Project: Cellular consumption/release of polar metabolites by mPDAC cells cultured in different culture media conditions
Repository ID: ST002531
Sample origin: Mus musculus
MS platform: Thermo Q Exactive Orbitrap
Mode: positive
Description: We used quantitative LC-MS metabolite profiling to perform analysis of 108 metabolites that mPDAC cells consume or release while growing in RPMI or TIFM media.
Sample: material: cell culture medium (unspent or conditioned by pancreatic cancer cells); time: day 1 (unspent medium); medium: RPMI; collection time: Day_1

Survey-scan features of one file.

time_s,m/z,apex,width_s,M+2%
619,111.065,1.0e5,6,-
619,336.327,9.8e4,7,-
619,201.087,8.2e4,7,-
619,230.124,7.5e4,10,-
619,115.983,6.0e4,12,-
620,221.080,4.2e5,15,-
620,150.087,3.6e5,9,-
620,107.053,3.6e5,11,-
620,282.170,1.7e5,15,-
620,433.243,1.0e5,10,-
620,160.181,9.9e4,12,-
621,292.153,3.3e5,15,-
621,215.095,1.6e5,19,-
621,188.129,1.5e5,8,-
621,79.043,1.2e5,7,-
622,164.092,5.7e5,26,-
622,214.100,2.8e5,17,-
622,212.106,2.5e5,18,-
622,117.066,2.4e5,12,-
622,337.146,1.8e5,14,-
622,510.311,1.7e5,14,-
622,201.124,1.6e5,19,-
622,215.103,1.6e5,26,-
622,242.078,1.4e5,5,-
622,159.454,1.3e5,7,-
622,165.625,1.1e5,25,-
622,80.050,1.0e5,9,-
622,84.064,9.8e4,27,-
622,86.032,7.4e4,14,-
623,184.074,2.8e5,11,-
623,315.159,2.4e5,13,-
623,175.108,2.0e5,12,-
623,238.135,1.9e5,20,-
623,212.084,1.9e5,9,-
623,212.086,1.8e5,9,-
623,177.078,1.7e5,14,-
623,278.124,1.7e5,26,-
623,753.786,1.6e5,11,-
623,85.203,1.4e5,12,-
623,224.322,1.3e5,5,-
623,360.173,1.1e5,5,-
623,98.818,9.2e4,12,-
623,102.889,9.2e4,26,-
623,88.810,8.7e4,25,-
623,106.000,8.1e4,12,-
623,96.144,7.9e4,23,-
625,291.120,5.5e5,15,-
625,194.104,3.7e5,13,-
625,370.276,2.7e5,9,-
625,335.094,2.1e5,9,-
625,305.147,2.1e5,14,-
625,391.285,1.8e5,128,-
625,344.095,1.6e5,9,-
625,391.209,1.4e5,13,-
625,137.083,1.4e5,14,-
625,366.077,1.3e5,12,-
625,343.096,1.2e5,7,-
625,130.864,1.1e5,13,-
625,149.337,1.1e5,22,-
625,86.420,8.1e4,28,-
625,91.725,7.6e4,11,-
625,90.458,7.4e4,24,-
625,75.805,7.4e4,9,-
626,176.103,6.9e5,14,-
626,156.114,4.4e5,38,-
626,199.108,3.3e5,34,-
626,424.107,3.1e5,9,-
626,136.051,2.8e5,9,-
626,192.025,2.2e5,11,-
626,159.077,2.2e5,14,-
626,178.123,2.1e5,42,-
626,523.461,1.9e5,15,-
626,173.092,1.7e5,31,-
626,586.853,1.4e5,12,-
626,133.073,1.2e5,24,-
626,203.103,1.2e5,32,-
626,128.709,1.1e5,24,-
626,237.907,1.1e5,11,-
626,155.739,1.1e5,18,-
626,395.816,1.1e5,26,-
626,72.699,1.1e5,32,-
626,108.151,1.0e5,9,-
626,133.820,1.0e5,15,-
626,73.610,1.0e5,14,-
626,115.974,9.9e4,13,-
626,264.962,9.8e4,15,-
626,74.539,9.1e4,12,-
626,75.486,9.0e4,8,-
626,98.002,8.6e4,14,-
627,270.139,3.8e5,14,-
627,151.071,3.4e5,13,-
627,349.112,3.3e5,9,-
627,371.094,2.5e5,11,-
627,121.088,2.3e5,17,-
627,74.079,2.0e5,11,-
627,424.002,1.9e5,17,-
627,359.149,1.8e5,7,-
627,213.094,1.8e5,18,-
627,76.076,1.7e5,147,-
627,159.501,1.7e5,20,-
